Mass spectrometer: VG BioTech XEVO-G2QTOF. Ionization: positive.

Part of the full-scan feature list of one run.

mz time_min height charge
614.166 3.44 3.0e2 -
538.203 3.44 5.0e2 -
343.119 3.44 3.9e2 -
301.034 3.44 3.7e2 -
614.178 3.44 3.6e2 -
147.043 3.44 2.9e2 -
664.071 3.45 3.1e2 -
225.148 3.45 2.8e2 -
355.176 3.45 3.3e2 -
303.052 3.45 3.1e2 -
373.127 3.45 3.9e2 -
182.063 3.45 3.1e2 -
1257.370 3.45 2.9e2 -
1221.316 3.45 2.7e2 -
1257.342 3.45 4.0e2 1
341.142 3.46 3.4e2 -
443.095 3.46 4.0e2 -
614.162 3.46 3.3e2 -
609.145 3.46 3.3e2 -
182.985 3.46 3.0e2 -
355.119 3.46 4.3e2 -
440.040 3.47 3.4e2 -
341.138 3.47 4.9e2 -
432.190 3.47 4.3e2 -
141.957 3.47 3.9e2 -
160.073 3.47 5.4e2 -
432.184 3.48 5.8e2 -
440.048 3.48 4.0e2 -
613.161 3.48 6.2e2 -
224.069 3.48 5.0e2 -
207.134 3.48 3.5e2 -
175.038 3.48 3.9e2 -
175.042 3.49 3.4e2 -
177.079 3.50 3.9e2 -
432.266 3.50 3.8e2 -
111.022 3.50 4.3e2 -
401.118 3.50 4.4e2 -
177.054 3.51 3.1e2 -
355.115 3.51 4.5e2 -
141.959 3.51 3.0e2 -
404.159 3.51 3.1e2 -
373.128 3.51 4.1e2 -
269.061 3.51 2.7e2 -
757.236 3.52 4.6e2 -
355.119 3.52 4.5e2 -
186.956 3.53 6.0e2 -
1346.371 3.53 4.2e2 -
387.202 3.54 3.6e2 -
110.020 3.54 5.2e2 -
191.145 3.54 4.9e2 -
1181.300 3.54 4.1e2 -
339.108 3.54 3.7e2 -
387.196 3.54 3.2e2 1
215.076 3.54 3.0e2 -
173.132 3.54 2.7e2 -
699.637 3.54 2.7e2 -
432.256 3.55 6.8e2 -
158.003 3.55 2.9e2 -
611.150 3.55 3.1e2 -
186.960 3.55 3.0e2 -
433.116 3.55 2.9e2 -
387.201 3.55 6.3e2 -
149.096 3.55 5.4e2 -
227.163 3.55 3.9e2 -
192.147 3.55 2.8e2 -
161.133 3.56 5.5e2 -
1181.290 3.56 5.2e2 -
163.112 3.56 4.6e2 -
440.113 3.56 4.3e2 -
339.113 3.56 3.2e2 -
135.116 3.56 4.1e2 -
698.634 3.56 6.0e2 2
161.130 3.56 5.2e2 -
1375.330 3.56 3.0e2 -
354.121 3.56 3.2e2 -
149.098 3.57 5.0e2 -
699.647 3.57 2.8e2 -
225.145 3.57 3.0e2 -
1375.333 3.58 3.6e2 -
809.238 3.58 4.7e2 -
611.170 3.58 3.9e2 -
279.092 3.58 2.7e2 -
844.299 3.59 2.8e2 -
648.200 3.59 4.6e2 -
865.231 3.59 3.2e2 -
175.152 3.59 3.1e2 -
141.957 3.59 4.2e2 -
485.145 3.59 3.9e2 -
757.223 3.60 6.2e2 -
698.630 3.60 4.1e2 -
112.018 3.60 2.9e2 -
811.259 3.60 3.6e2 -
175.147 3.60 4.5e2 -
810.253 3.61 6.2e2 -
471.150 3.61 4.1e2 -
844.284 3.61 4.9e2 -
147.045 3.61 6.2e2 -
1345.376 3.62 3.2e2 -
197.118 3.62 4.1e2 -
112.019 3.62 4.0e2 -
141.958 3.63 3.8e2 -
110.018 3.63 2.8e2 -
355.124 3.64 4.0e2 1
158.003 3.64 3.2e2 -
171.995 3.64 3.1e2 -
130.967 3.64 6.7e2 -
355.117 3.65 2.9e2 -
161.079 3.65 4.4e2 -
141.960 3.65 3.8e2 -
113.964 3.65 3.2e2 -
173.133 3.65 2.7e2 -
171.150 3.65 3.1e2 -
227.167 3.66 3.0e2 -
335.161 3.66 4.5e2 -
1343.366 3.66 3.5e2 -
427.174 3.66 3.7e2 -
128.952 3.66 3.2e2 -
182.985 3.66 2.8e2 -
173.135 3.67 2.8e2 -
175.152 3.67 2.8e2 -
325.053 3.67 3.6e2 -
210.154 3.67 3.6e2 -
167.143 3.67 3.5e2 -
175.149 3.68 6.5e2 -
427.174 3.68 3.1e2 -
633.122 3.68 4.3e2 -
227.161 3.68 3.7e2 -
303.137 3.68 3.0e2 -
182.988 3.68 2.7e2 -
227.165 3.68 4.6e2 -
648.076 3.68 3.4e2 -
340.111 3.69 3.6e2 -
207.061 3.69 3.4e2 -
210.160 3.69 2.8e2 -
112.017 3.69 3.6e2 -
173.102 3.70 3.4e2 -
141.959 3.70 3.9e2 -
191.141 3.70 3.7e2 -
130.970 3.70 3.0e2 -
321.097 3.70 4.2e2 -
200.091 3.71 3.7e2 -
225.148 3.71 3.3e2 -
340.116 3.71 3.0e2 -
218.106 3.71 6.0e2 -
1361.353 3.72 5.5e2 1
162.055 3.72 4.2e2 -
597.179 3.72 6.1e2 -
1361.375 3.72 2.8e2 -
158.003 3.74 2.9e2 -
450.105 3.74 3.5e2 -
463.119 3.74 5.8e2 -
127.041 3.75 3.1e2 -
626.186 3.75 6.6e2 -
231.050 3.76 3.7e2 -
433.107 3.76 2.9e2 -
361.086 3.76 2.9e2 -
463.125 3.76 3.2e2 -
207.139 3.76 5.7e2 -
444.305 3.76 5.1e2 -
741.221 3.76 4.0e2 -
353.171 3.77 3.5e2 -
387.200 3.77 3.4e2 -
361.090 3.77 5.0e2 -
809.251 3.77 4.9e2 -
647.197 3.77 4.3e2 -
127.038 3.77 4.4e2 -
236.192 3.77 2.9e2 -
182.984 3.78 3.8e2 -
340.163 3.78 4.7e2 -
231.050 3.78 5.8e2 -
449.104 3.78 3.9e2 1
153.126 3.78 2.8e2 -
321.095 3.79 3.9e2 -
361.094 3.79 3.8e2 -
975.234 3.80 3.7e2 -
449.115 3.81 3.2e2 -
315.134 3.81 5.0e2 -
625.184 3.81 3.7e2 -
186.953 3.82 6.2e2 -
130.966 3.82 4.8e2 -
975.248 3.83 4.6e2 -
321.102 3.83 3.9e2 -
182.986 3.83 4.1e2 -
128.951 3.83 2.9e2 -
235.179 3.84 5.5e2 -
162.095 3.84 5.4e2 -
318.139 3.84 4.0e2 -
339.104 3.84 4.9e2 -
310.647 3.84 2.8e2 -
189.128 3.85 6.5e2 -
151.075 3.85 5.1e2 -
635.274 3.85 3.0e2 -
453.339 3.85 2.7e2 -
453.346 3.85 4.6e2 -
404.229 3.85 2.8e2 -
425.156 3.85 5.7e2 1
109.063 3.85 3.6e2 -
351.180 3.86 2.9e2 -
800.349 3.86 5.2e2 -
800.338 3.87 4.1e2 -
199.988 3.87 2.9e2 -
182.987 3.87 2.8e2 -
182.983 3.87 3.1e2 -
130.969 3.87 4.1e2 -
158.002 3.87 4.0e2 -
156.967 3.87 3.4e2 -
310.141 3.88 6.0e2 -
112.018 3.89 3.7e2 -
130.966 3.89 6.8e2 -
207.066 3.90 3.8e2 -
128.950 3.91 3.1e2 -
141.958 3.93 4.4e2 -
209.155 3.94 3.5e2 -
182.987 3.94 3.0e2 -
209.151 3.95 3.2e2 -
154.990 3.95 2.9e2 -
182.991 3.96 2.9e2 -
128.950 3.96 2.9e2 -
977.232 3.97 3.3e2 -
435.120 3.98 4.3e2 -
112.019 3.98 2.9e2 -
205.046 3.98 3.3e2 -
182.987 3.99 3.3e2 -
321.100 3.99 6.6e2 -
151.076 3.99 3.9e2 -
130.963 3.99 3.7e2 -
158.004 3.99 4.7e2 -
434.114 3.99 5.0e2 -
189.134 3.99 4.9e2 -
440.116 3.99 4.5e2 -
440.110 4.00 5.3e2 -
161.080 4.00 4.9e2 -
223.134 4.00 4.3e2 -
340.113 4.00 3.7e2 -
107.085 4.00 3.2e2 -
177.049 4.00 4.6e2 -
183.139 4.00 5.5e2 -
149.097 4.00 3.7e2 -
147.118 4.00 3.9e2 -
144.067 4.01 2.8e2 -
123.080 4.01 3.8e2 -
321.093 4.01 3.7e2 -
167.108 4.01 4.2e2 -
118.031 4.01 3.5e2 -
440.106 4.01 2.8e2 -
226.150 4.01 4.1e2 -
463.125 4.02 3.3e2 -
223.138 4.02 2.9e2 -
209.153 4.02 3.6e2 -
609.191 4.02 3.8e2 -
609.182 4.03 4.3e2 -
130.969 4.03 3.3e2 -
207.060 4.04 3.1e2 -
186.960 4.04 5.7e2 -
976.271 4.04 2.9e2 -
165.128 4.04 3.6e2 -
609.174 4.05 2.9e2 -
512.211 4.05 2.8e2 -
171.995 4.05 2.8e2 -
159.964 4.06 3.0e2 -
339.104 4.06 4.3e2 -
433.117 4.06 2.8e2 -
158.003 4.06 3.9e2 -
473.202 4.06 3.4e2 -
975.254 4.06 3.0e2 -
112.018 4.06 3.9e2 -
193.087 4.06 3.2e2 -
279.092 4.07 3.1e2 -
130.967 4.07 5.8e2 -
206.082 4.08 3.3e2 -
182.986 4.08 3.7e2 -
219.100 4.08 6.2e2 -
141.957 4.08 3.9e2 -
160.073 4.09 2.8e2 -
186.954 4.09 6.0e2 -
158.005 4.09 3.5e2 -
128.952 4.09 3.4e2 -
340.112 4.12 5.5e2 -
239.129 4.12 3.2e2 -
147.045 4.12 3.4e2 -
623.034 4.12 3.5e2 -
141.960 4.12 3.3e2 -
207.066 4.12 4.3e2 -
1394.388 4.12 3.4e2 -
1377.369 4.13 6.3e2 -
647.193 4.13 4.8e2 -
1378.346 4.13 3.7e2 1
1215.326 4.13 6.1e2 -
175.147 4.13 4.3e2 -
1216.308 4.13 3.9e2 1
182.984 4.13 5.1e2 -
877.208 4.13 4.2e2 -
175.149 4.14 4.7e2 -
569.115 4.14 3.7e2 -
325.108 4.15 2.8e2 -
147.046 4.15 2.7e2 -
209.157 4.15 3.0e2 -
489.143 4.15 2.8e2 -
112.018 4.16 5.2e2 -
347.126 4.16 3.2e2 -
158.005 4.16 3.4e2 -
110.020 4.16 6.8e2 -
647.205 4.16 2.7e2 -
355.119 4.17 6.7e2 -
321.094 4.17 3.7e2 -
130.965 4.18 4.9e2 -
1215.306 4.18 2.7e2 -
457.116 4.18 5.1e2 -
457.107 4.19 4.5e2 -
158.002 4.19 3.8e2 -
155.071 4.19 2.8e2 -
197.118 4.19 3.3e2 -
225.071 4.19 2.8e2 -
436.178 4.19 3.1e2 -
141.959 4.19 4.3e2 -
457.121 4.19 3.6e2 -
158.004 4.20 4.8e2 -
112.020 4.20 2.7e2 -
207.139 4.20 5.3e2 -
325.109 4.21 4.5e2 -
355.121 4.21 5.6e2 -
512.216 4.21 3.8e2 -
353.182 4.21 3.2e2 -
207.139 4.22 3.9e2 -
154.991 4.22 3.0e2 -
355.116 4.22 4.2e2 -
177.057 4.22 3.1e2 -
209.154 4.22 4.8e2 -
353.170 4.22 4.2e2 -
224.069 4.22 2.8e2 -
182.193 4.22 2.8e2 -
209.159 4.23 4.5e2 -
1076.166 4.23 3.3e2 -
350.007 4.23 3.7e2 -
279.092 4.23 3.2e2 -
436.034 4.23 6.0e2 1
383.114 4.23 5.1e2 -
1182.299 4.23 6.2e2 -
386.145 4.23 5.8e2 -
182.987 4.23 3.2e2 -
736.094 4.24 3.6e2 -
518.135 4.24 3.1e2 -
347.098 4.24 2.8e2 -
1076.170 4.24 6.4e2 -
699.193 4.24 4.1e2 -
513.105 4.24 6.3e2 -
1417.244 4.24 3.0e2 -
326.062 4.24 3.9e2 -
1074.158 4.24 3.6e2 -
231.071 4.24 2.9e2 -
987.198 4.24 3.2e2 -
703.148 4.25 5.2e2 1
737.086 4.25 4.6e2 -
317.103 4.25 3.3e2 -
545.134 4.25 5.7e2 -
369.094 4.25 3.5e2 -
545.128 4.25 6.8e2 -
527.102 4.25 5.0e2 1
393.078 4.25 3.3e2 -
687.179 4.25 2.8e2 -
1077.169 4.25 4.9e2 1
391.066 4.25 4.8e2 -
633.105 4.25 4.5e2 -
1416.250 4.25 4.1e2 -
1182.279 4.25 3.9e2 -
372.130 4.25 3.0e2 -
324.077 4.25 4.8e2 -
275.055 4.25 3.9e2 -
381.046 4.25 3.8e2 -
147.042 4.26 6.7e2 -
355.065 4.26 3.6e2 -
339.071 4.26 5.9e2 -
339.108 4.26 4.6e2 -
231.065 4.26 4.5e2 -
736.088 4.26 3.8e2 -
363.064 4.26 4.5e2 -
209.045 4.26 4.2e2 -
395.009 4.26 4.0e2 -
705.118 4.26 2.9e2 -
1183.302 4.26 3.8e2 -
350.010 4.26 3.7e2 -
119.050 4.26 3.2e2 -
436.039 4.26 2.8e2 1
209.152 4.27 2.7e2 -
392.044 4.27 5.4e2 -
680.155 4.27 5.9e2 -
350.002 4.27 4.2e2 -
141.956 4.27 3.1e2 -
436.177 4.27 5.8e2 -
386.136 4.27 3.5e2 -
464.207 4.28 5.2e2 -
229.976 4.28 4.7e2 -
174.149 4.28 3.6e2 -
147.045 4.28 6.0e2 -
179.069 4.28 3.5e2 -
450.198 4.28 3.3e2 -
207.145 4.28 3.0e2 -
518.135 4.28 3.2e2 1
383.119 4.29 5.4e2 -
470.193 4.29 4.2e2 -
